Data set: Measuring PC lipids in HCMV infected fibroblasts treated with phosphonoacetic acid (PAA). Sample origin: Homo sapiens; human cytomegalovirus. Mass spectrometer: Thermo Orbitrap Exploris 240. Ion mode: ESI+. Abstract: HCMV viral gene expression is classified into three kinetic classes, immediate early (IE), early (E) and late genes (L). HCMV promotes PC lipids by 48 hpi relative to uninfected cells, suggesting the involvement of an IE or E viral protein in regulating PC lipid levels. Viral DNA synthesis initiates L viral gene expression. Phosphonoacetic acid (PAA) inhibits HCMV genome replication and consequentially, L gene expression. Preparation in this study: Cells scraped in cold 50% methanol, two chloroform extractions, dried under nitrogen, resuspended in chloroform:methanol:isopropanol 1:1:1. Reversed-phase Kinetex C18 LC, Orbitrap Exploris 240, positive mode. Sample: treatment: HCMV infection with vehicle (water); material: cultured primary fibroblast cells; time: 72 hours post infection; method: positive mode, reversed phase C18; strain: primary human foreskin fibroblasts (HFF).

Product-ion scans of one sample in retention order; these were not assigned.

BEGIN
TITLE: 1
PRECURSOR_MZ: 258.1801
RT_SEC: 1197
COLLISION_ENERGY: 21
- 60.9866 | 2
- 178.8410 | 3
- 196.0042 | 9
- 258.1789 | 100
END

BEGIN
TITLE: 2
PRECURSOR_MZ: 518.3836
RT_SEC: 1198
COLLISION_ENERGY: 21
- 64.8953 | 24
- 126.9157 | 24
- 128.1070 | 100
- 200.8492 | 22
- 201.9529 | 22
- 264.9006 | 22
- 369.1159 | 26
- 509.0801 | 22
END

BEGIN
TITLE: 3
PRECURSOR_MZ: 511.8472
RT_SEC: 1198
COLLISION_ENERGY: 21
- 78.8931 | 74
- 119.1415 | 68
- 133.0859 | 100
- 153.0107 | 65
- 160.1679 | 68
- 168.1111 | 77
- 228.7972 | 66
- 309.2495 | 67
- 336.7354 | 64
- 447.8235 | 66
- 469.8024 | 77
END

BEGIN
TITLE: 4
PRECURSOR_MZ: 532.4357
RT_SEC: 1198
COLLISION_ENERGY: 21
- 102.1282 | 23
- 142.1227 | 100
- 156.1480 | 22
- 429.4220 | 22
END

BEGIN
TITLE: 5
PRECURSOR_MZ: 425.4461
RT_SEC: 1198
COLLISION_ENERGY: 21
- 166.0826 | 39
- 210.2514 | 36
- 260.7335 | 41
- 355.1632 | 43
- 365.7908 | 100
- 383.8014 | 67
END

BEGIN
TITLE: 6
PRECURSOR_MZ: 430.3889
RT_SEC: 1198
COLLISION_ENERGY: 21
- 51.0456 | 6
- 55.0447 | 6
- 60.0809 | 18
- 64.9774 | 8
- 140.9355 | 7
- 150.1133 | 7
- 158.9639 | 100
- 160.0950 | 6
- 430.3904 | 14
END

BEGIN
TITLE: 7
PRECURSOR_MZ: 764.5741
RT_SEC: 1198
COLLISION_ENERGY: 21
- 102.1276 | 100
- 663.4506 | 1
- 764.5737 | 35
END

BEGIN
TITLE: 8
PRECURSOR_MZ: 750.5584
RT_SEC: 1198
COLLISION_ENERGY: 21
- 88.1120 | 100
- 607.3922 | 1
- 663.4553 | 1
- 750.5580 | 61
END

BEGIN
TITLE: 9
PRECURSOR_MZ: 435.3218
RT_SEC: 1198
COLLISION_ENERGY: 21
- 105.1108 | 27
- 107.0449 | 30
- 117.9268 | 30
- 186.2238 | 33
- 386.8019 | 33
- 435.3263 | 100
END

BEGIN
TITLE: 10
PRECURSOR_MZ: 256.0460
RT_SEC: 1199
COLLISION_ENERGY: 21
- 88.0757 | 9
- 125.1072 | 12
- 157.0793 | 8
- 194.0092 | 61
- 256.0460 | 100
END

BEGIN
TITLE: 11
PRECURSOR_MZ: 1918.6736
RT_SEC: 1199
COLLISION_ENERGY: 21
- 169.9263 | 77
- 207.9029 | 86
- 218.2944 | 76
- 220.5661 | 83
- 253.1278 | 76
- 305.6642 | 83
- 310.0837 | 85
- 332.9457 | 80
- 349.4634 | 77
- 417.7070 | 83
- 767.9714 | 75
- 1436.2313 | 100
END

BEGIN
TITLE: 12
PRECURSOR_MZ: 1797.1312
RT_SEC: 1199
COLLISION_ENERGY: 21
- 160.9536 | 63
- 223.2268 | 69
- 276.0302 | 67
- 393.5758 | 78
- 934.9507 | 69
- 952.7012 | 71
- 1145.2878 | 76
- 1593.2184 | 79
- 1776.5602 | 100
END

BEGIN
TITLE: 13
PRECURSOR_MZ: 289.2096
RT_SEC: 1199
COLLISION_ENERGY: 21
- 88.1121 | 100
- 116.1412 | 9
- 131.9226 | 10
- 135.8659 | 10
- 142.8812 | 9
- 157.9083 | 11
- 223.2388 | 9
END

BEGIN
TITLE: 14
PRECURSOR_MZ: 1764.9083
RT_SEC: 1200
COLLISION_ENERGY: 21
- 167.9232 | 72
- 183.9475 | 57
- 273.6652 | 61
- 300.5244 | 62
- 392.3763 | 70
- 441.3638 | 64
- 551.2445 | 67
- 566.3158 | 100
- 956.0847 | 62
- 1043.3511 | 70
- 1202.9238 | 67
END

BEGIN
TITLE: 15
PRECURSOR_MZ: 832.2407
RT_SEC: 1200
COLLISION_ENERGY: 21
- 110.0529 | 11
- 131.8926 | 6
- 149.0440 | 8
- 214.2162 | 6
- 221.0852 | 7
- 239.0939 | 9
- 281.0512 | 13
- 285.0092 | 9
- 299.0614 | 21
- 307.0046 | 8
- 355.0702 | 64
- 359.0295 | 9
- 389.0258 | 7
- 415.0361 | 9
- 832.2397 | 100
END

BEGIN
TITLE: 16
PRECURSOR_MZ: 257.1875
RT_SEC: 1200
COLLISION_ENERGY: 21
- 171.0101 | 1
- 195.0129 | 2
- 257.1876 | 100
END

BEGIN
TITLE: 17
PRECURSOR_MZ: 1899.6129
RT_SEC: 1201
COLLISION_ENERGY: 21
- 166.8810 | 85
- 200.9835 | 88
- 357.2197 | 79
- 382.5648 | 81
- 1078.5054 | 100
- 1199.2980 | 91
- 1788.7184 | 85
END

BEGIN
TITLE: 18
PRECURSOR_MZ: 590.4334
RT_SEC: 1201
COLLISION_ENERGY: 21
- 102.1276 | 100
- 146.1915 | 15
- 204.8280 | 15
- 256.9834 | 14
- 330.8452 | 17
- 493.0178 | 13
END

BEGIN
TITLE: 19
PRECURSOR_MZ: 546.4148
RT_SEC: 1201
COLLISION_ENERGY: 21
- 156.1386 | 100
- 202.0309 | 36
- 214.2461 | 32
- 293.2836 | 34
- 348.1850 | 36
- 409.3963 | 41
- 423.3607 | 34
- 522.6639 | 34
END

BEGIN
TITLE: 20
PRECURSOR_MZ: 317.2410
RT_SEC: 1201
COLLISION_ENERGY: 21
- 79.8892 | 7
- 80.9180 | 8
- 82.8837 | 7
- 87.9487 | 7
- 96.8858 | 8
- 102.1277 | 100
- 184.8034 | 8
- 299.1626 | 7
END

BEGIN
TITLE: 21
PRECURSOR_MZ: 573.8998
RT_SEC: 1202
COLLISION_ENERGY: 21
- 105.0102 | 85
- 151.0537 | 83
- 173.0422 | 100
- 299.8256 | 76
- 306.2278 | 89
- 308.7512 | 90
- 522.5908 | 76
END

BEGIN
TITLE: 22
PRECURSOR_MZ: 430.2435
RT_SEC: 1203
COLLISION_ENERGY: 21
- 60.0808 | 26
- 62.0107 | 8
- 64.9775 | 16
- 65.9185 | 11
- 158.9640 | 100
- 163.0762 | 8
- 309.1769 | 8
- 430.2428 | 72
END

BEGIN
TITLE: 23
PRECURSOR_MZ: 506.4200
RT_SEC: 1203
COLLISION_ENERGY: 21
- 59.9802 | 72
- 108.8894 | 81
- 116.1069 | 100
- 228.8884 | 77
- 277.2314 | 88
- 313.8124 | 87
- 356.1509 | 75
- 393.2277 | 75
END

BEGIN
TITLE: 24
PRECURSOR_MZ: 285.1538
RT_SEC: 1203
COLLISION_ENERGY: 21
- 65.9856 | 8
- 110.0450 | 9
- 113.8777 | 9
- 116.9663 | 40
- 159.0130 | 56
- 199.0451 | 12
- 201.0602 | 54
- 241.0915 | 36
- 243.1071 | 84
- 285.1540 | 100
END

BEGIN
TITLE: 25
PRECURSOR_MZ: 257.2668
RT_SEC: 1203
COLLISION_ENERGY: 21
- 195.0127 | 3
- 196.0045 | 2
- 257.2668 | 100
END

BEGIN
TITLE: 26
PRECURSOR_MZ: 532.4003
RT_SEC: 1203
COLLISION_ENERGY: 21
- 71.0765 | 31
- 88.1127 | 28
- 117.8783 | 34
- 142.1229 | 100
- 167.0378 | 34
- 391.7370 | 34
- 523.2836 | 34
END

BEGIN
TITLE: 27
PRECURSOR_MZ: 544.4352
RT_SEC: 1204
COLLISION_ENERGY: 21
- 159.9397 | 87
- 179.8620 | 95
- 188.1802 | 100
- 201.7981 | 82
- 224.0198 | 98
- 262.8138 | 90
- 274.6953 | 80
- 359.3818 | 83
- 409.7737 | 92
- 488.2169 | 92
- 489.3149 | 92
- 517.3679 | 86
- 527.8531 | 91
END

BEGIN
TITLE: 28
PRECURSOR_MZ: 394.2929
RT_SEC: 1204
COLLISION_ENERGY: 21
- 88.9308 | 52
- 146.9435 | 61
- 149.0234 | 60
- 151.0297 | 73
- 158.9180 | 55
- 198.8207 | 58
- 202.9837 | 59
- 209.1171 | 100
- 333.3550 | 50
- 336.2541 | 52
- 367.9836 | 55
END

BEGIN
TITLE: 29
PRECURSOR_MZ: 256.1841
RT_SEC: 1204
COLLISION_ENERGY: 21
- 125.1074 | 1
- 194.0092 | 4
- 256.1840 | 100
END

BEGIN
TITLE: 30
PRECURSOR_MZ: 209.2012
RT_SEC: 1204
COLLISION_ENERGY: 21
- 149.0232 | 4
- 167.0338 | 1
- 209.2010 | 100
END
